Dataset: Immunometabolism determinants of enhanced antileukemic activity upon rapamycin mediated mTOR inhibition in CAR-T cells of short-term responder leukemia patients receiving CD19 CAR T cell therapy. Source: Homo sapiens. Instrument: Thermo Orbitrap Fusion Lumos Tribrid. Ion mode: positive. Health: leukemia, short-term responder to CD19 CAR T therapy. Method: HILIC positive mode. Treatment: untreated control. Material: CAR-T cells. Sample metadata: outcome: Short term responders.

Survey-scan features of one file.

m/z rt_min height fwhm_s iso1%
84.621 1.20 7.1e5 3 -
84.511 1.20 6.6e5 3 -
522.597 1.20 6.2e5 3 -
87.400 1.20 6.0e5 3 -
583.508 1.20 5.3e5 2 -
740.522 1.20 5.1e5 3 -
251.185 1.20 5.0e5 3 -
858.599 1.20 4.9e5 4 -
361.274 1.20 4.8e5 5 -
704.558 1.20 4.7e5 2 -
740.557 1.20 4.6e5 3 -
688.523 1.20 4.6e5 3 -
742.572 1.20 3.1e5 3 -
718.538 1.21 1.3e6 4 -
702.542 1.21 1.3e6 5 54
199.001 1.21 1.1e6 11 -
360.362 1.21 1.1e6 4 -
209.138 1.21 1.0e6 10 -
730.538 1.21 7.2e5 3 -
728.557 1.21 6.1e5 5 -
712.528 1.21 5.9e5 3 -
603.535 1.21 5.8e5 3 -
364.261 1.21 5.3e5 3 -
742.537 1.21 5.3e5 3 -
484.282 1.21 5.1e5 3 -
81.619 1.21 4.6e5 3 -
511.327 1.21 3.7e5 3 -
690.543 1.22 7.7e5 3 -
445.288 1.23 3.4e5 6 -
818.639 1.24 6.5e5 4 -
476.306 1.24 3.6e5 9 -
731.576 1.24 2.6e5 5 -
455.334 1.24 2.3e5 4 -
270.191 1.24 2.0e5 3 -
372.347 1.25 1.0e6 5 -
356.352 1.25 8.8e5 4 21
304.300 1.25 8.2e5 3 -
242.284 1.25 7.7e5 6 -
312.363 1.25 6.5e5 5 -
344.228 1.25 4.3e5 13 -
218.212 1.25 3.1e5 7 -
272.259 1.25 3.0e5 3 -
564.359 1.25 2.7e5 3 -
241.184 1.25 2.2e5 3 -
356.288 1.25 2.0e5 8 -
445.233 1.25 2.0e5 5 -
692.525 1.25 1.5e5 4 -
400.379 1.26 1.4e6 4 28
179.035 1.26 8.6e5 7 -
290.269 1.26 8.6e5 4 -
284.331 1.26 5.8e5 4 -
157.170 1.26 4.7e5 10 -
412.321 1.26 4.4e5 4 -
695.359 1.26 4.2e5 5 47
181.033 1.26 4.0e5 8 -
437.194 1.26 3.6e5 2 -
446.250 1.26 3.4e5 5 -
373.295 1.26 2.7e5 3 -
196.126 1.26 1.9e5 8 -
182.139 1.26 1.6e5 6 -
97.076 1.27 8.7e5 3 -
811.669 1.27 7.3e5 7 37
277.191 1.27 6.1e5 11 -
787.668 1.27 5.9e5 7 33
118.123 1.27 4.7e5 7 -
191.154 1.27 3.5e5 21 -
86.096 1.27 2.9e5 9 -
409.176 1.27 2.1e5 6 -
395.277 1.27 2.1e5 5 -
179.118 1.27 2.1e5 8 -
167.154 1.27 1.8e5 6 -
413.253 1.27 1.8e5 4 -
302.306 1.27 1.6e5 9 -
152.047 1.27 1.6e5 9 -
103.131 1.28 1.2e6 5 -
274.274 1.28 7.3e5 8 -
230.248 1.28 4.7e5 6 -
162.009 1.28 4.0e5 9 -
759.636 1.28 3.5e5 5 -
785.652 1.28 3.1e5 5 -
373.351 1.28 2.1e5 4 -
428.373 1.28 2.0e5 4 -
78.286 1.28 1.6e5 4 -
205.170 1.28 1.5e5 11 -
262.238 1.28 1.5e5 5 -
388.184 1.28 1.2e5 3 -
731.606 1.29 1.1e6 5 38
701.559 1.29 7.7e5 5 -
717.590 1.29 5.5e5 5 -
254.248 1.29 5.2e5 4 -
689.559 1.29 4.6e5 5 -
78.175 1.29 3.8e5 5 -
358.368 1.29 3.8e5 3 -
638.309 1.29 3.5e5 9 -
196.144 1.29 3.5e5 11 -
729.591 1.29 2.9e5 4 -
203.008 1.29 2.7e5 6 -
109.076 1.29 2.1e5 12 -
227.175 1.29 1.2e5 5 -
281.295 1.29 1.2e5 3 -
316.321 1.30 1.0e6 5 24
156.113 1.30 6.9e5 14 -
675.544 1.30 6.8e5 5 53
214.253 1.30 6.8e5 6 -
224.176 1.30 2.9e5 7 -
537.879 1.30 1.4e5 3 -
267.207 1.30 1.3e5 5 -
211.144 1.30 1.3e5 4 -
152.071 1.30 1.3e5 17 -
253.191 1.30 1.2e5 5 -
247.094 1.31 4.1e5 22 -
339.185 1.31 2.3e5 4 -
115.123 1.31 2.0e5 6 -
122.081 1.31 1.8e5 6 -
157.975 1.31 1.6e5 5 -
127.087 1.31 1.5e5 20 -
133.086 1.31 1.4e5 12 -
337.143 1.31 1.4e5 7 -
358.244 1.31 1.4e5 9 -
198.053 1.32 9.2e5 15 -
228.020 1.32 7.4e5 8 -
165.112 1.32 6.0e5 9 -
200.237 1.32 5.0e5 9 -
432.280 1.32 3.8e5 10 -
268.923 1.32 3.6e5 5 -
402.358 1.32 3.5e5 7 -
330.337 1.32 2.2e5 3 -
240.232 1.32 1.9e5 4 -
187.957 1.32 1.8e5 6 -
246.243 1.32 1.7e5 10 -
578.362 1.32 1.7e5 3 -
182.998 1.32 1.5e5 8 -
195.186 1.32 1.4e5 5 -
272.295 1.32 1.3e5 3 -
288.290 1.33 1.3e6 5 17
103.955 1.33 8.7e5 2 -
138.091 1.33 6.4e5 34 -
185.959 1.33 4.0e5 5 -
388.254 1.33 3.8e5 10 -
266.925 1.33 3.2e5 8 -
283.175 1.33 2.8e5 39 -
217.105 1.33 2.7e5 10 -
272.186 1.33 2.6e5 8 -
165.983 1.33 1.9e5 11 -
316.212 1.33 1.7e5 8 -
177.139 1.33 1.7e5 11 -
113.071 1.33 1.6e5 12 -
268.998 1.33 1.5e5 4 -
173.078 1.33 1.3e5 18 -
126.137 1.33 1.2e5 6 -
243.019 1.34 2.1e5 8 -
210.160 1.34 1.7e5 8 -
610.184 1.34 1.7e5 10 -
103.125 1.34 1.5e5 5 -
520.509 1.34 1.4e5 6 -
227.009 1.34 1.2e5 21 -
104.992 1.35 2.2e5 9 -
289.685 1.35 1.8e5 4 -
172.133 1.36 6.0e5 10 -
219.113 1.36 2.2e5 9 -
327.201 1.36 1.4e5 6 -
146.118 1.36 1.2e5 6 -
190.144 1.37 3.1e5 8 -
214.180 1.37 1.2e5 23 -
144.987 1.38 4.6e5 7 -
103.955 1.39 1.4e6 8 -
807.566 1.39 1.8e5 9 -
229.199 1.39 1.2e5 3 -
123.964 1.40 7.4e5 8 -
79.021 1.41 1.0e6 4 -
468.389 1.41 1.8e5 24 -
781.551 1.41 1.2e5 9 -
512.416 1.42 2.3e5 10 -
87.044 1.42 1.4e5 27 -
100.076 1.43 7.3e5 12 -
431.207 1.43 1.2e5 8 -
540.447 1.44 1.5e5 14 -
79.021 1.44 1.4e6 2 -
450.379 1.44 6.8e5 8 -
144.989 1.44 4.4e5 8 -
455.334 1.44 4.1e5 6 23
526.431 1.44 2.7e5 9 -
584.473 1.45 1.5e5 9 -
433.352 1.46 2.8e5 5 25
232.998 1.46 1.3e5 8 -
484.384 1.46 1.2e5 6 -
341.305 1.47 6.8e5 8 22
570.457 1.47 3.2e5 6 26
451.382 1.47 1.9e5 9 -
496.420 1.47 1.3e5 52 -
413.254 1.49 3.0e5 11 -
556.442 1.49 3.0e5 6 39
85.076 1.49 1.2e5 7 -
123.964 1.50 6.9e5 5 -
454.425 1.50 6.1e5 8 31
628.499 1.50 1.5e5 5 -
614.483 1.51 2.7e5 5 41
430.280 1.51 1.4e5 12 -
528.410 1.52 1.6e5 4 -
102.133 1.52 1.3e5 11 -
